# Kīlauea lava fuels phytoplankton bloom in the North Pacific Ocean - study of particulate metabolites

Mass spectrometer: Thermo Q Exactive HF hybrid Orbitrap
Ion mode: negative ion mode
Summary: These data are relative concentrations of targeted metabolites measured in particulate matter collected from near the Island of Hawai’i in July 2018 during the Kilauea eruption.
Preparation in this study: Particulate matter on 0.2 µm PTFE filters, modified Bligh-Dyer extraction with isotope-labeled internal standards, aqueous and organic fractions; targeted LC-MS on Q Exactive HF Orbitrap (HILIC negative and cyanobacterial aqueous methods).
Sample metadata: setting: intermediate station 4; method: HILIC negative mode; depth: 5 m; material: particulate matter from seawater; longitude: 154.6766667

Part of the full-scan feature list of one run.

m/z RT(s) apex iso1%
321.8270 961 1.3e5 -
336.7967 961 1.0e5 -
339.7967 961 9.6e4 -
310.8553 962 1.7e5 -
308.8557 962 1.2e5 -
85.0284 962 9.9e4 -
354.8087 962 8.2e4 -
199.1699 962 8.0e4 -
394.8053 963 1.2e5 -
472.7609 963 1.2e5 -
400.8075 963 1.0e5 -
470.7533 963 7.1e4 -
83.0239 964 3.5e5 -
109.0397 964 3.0e5 -
392.8072 964 1.8e5 -
61.0359 964 1.4e5 -
570.7280 964 9.0e4 -
96.9764 964 8.6e4 -
390.7719 964 6.2e4 -
191.0194 965 1.8e5 -
368.7894 966 1.3e5 -
118.9259 967 1.7e5 -
386.0342 967 1.5e5 -
294.8316 967 1.0e5 -
374.7940 967 8.9e4 -
243.8594 968 1.4e5 -
352.8244 968 1.2e5 -
176.9323 968 8.8e4 -
272.8549 969 2.1e5 -
352.8120 969 1.8e5 -
61.0093 969 1.3e5 -
60.9740 969 1.3e5 -
209.0089 969 8.7e4 -
409.7846 969 7.8e4 -
360.8006 969 7.1e4 -
61.1145 970 3.7e5 -
586.7051 970 9.5e4 -
254.8567 971 1.5e5 -
336.8471 971 1.3e5 -
334.8363 971 1.1e5 -
232.8821 971 6.4e4 -
139.9743 972 1.4e5 -
61.0024 974 1.3e5 -
252.9151 974 1.3e5 -
251.8484 974 8.6e4 -
133.0133 975 9.5e4 -
138.9368 975 6.4e4 -
135.8939 976 3.3e5 -
143.9148 976 2.8e5 -
97.9632 976 1.4e5 -
238.8789 976 1.1e5 -
94.9631 976 6.4e4 -
316.8906 977 1.8e5 -
60.9755 977 7.8e4 -
100.9248 977 7.2e4 -
218.9443 977 6.7e4 -
303.8279 977 6.7e4 -
315.8655 978 6.7e4 -
61.1145 979 3.7e5 -
98.9657 980 2.8e5 -
61.0267 981 2.0e5 -
227.7838 981 1.3e5 -
199.1700 981 8.9e4 -
61.0042 981 8.0e4 -
390.7714 981 6.9e4 -
216.8536 982 1.6e5 -
272.8837 985 2.9e5 -
132.0558 985 1.8e5 -
131.0352 985 8.3e4 -
223.8977 987 6.4e4 -
60.9664 988 2.4e5 -
212.8720 988 7.0e4 -
332.8383 988 6.2e4 -
111.0189 989 1.2e5 -
61.0170 990 3.1e5 -
169.8334 990 7.2e4 -
292.8435 991 1.2e5 -
103.9979 991 8.6e4 -
214.0800 991 2.4e5 -
374.7940 991 8.5e4 -
87.0076 991 8.0e4 -
143.0704 991 7.7e4 -
285.8515 991 5.4e4 -
137.8908 991 4.9e4 -
115.0754 993 3.6e5 -
222.9299 993 1.2e5 -
212.8344 993 6.9e4 -
273.8839 993 6.6e4 -
195.9055 993 3.4e5 -
192.9103 993 2.1e5 -
268.8990 993 7.5e4 -
167.8360 993 7.5e4 -
251.8484 993 6.6e4 -
84.0080 995 7.0e4 -
60.9744 996 1.3e5 -
233.1545 996 7.7e4 -
132.9834 996 6.8e4 -
114.9353 997 3.5e5 -
132.8993 997 8.8e4 -
196.9031 998 1.1e5 -
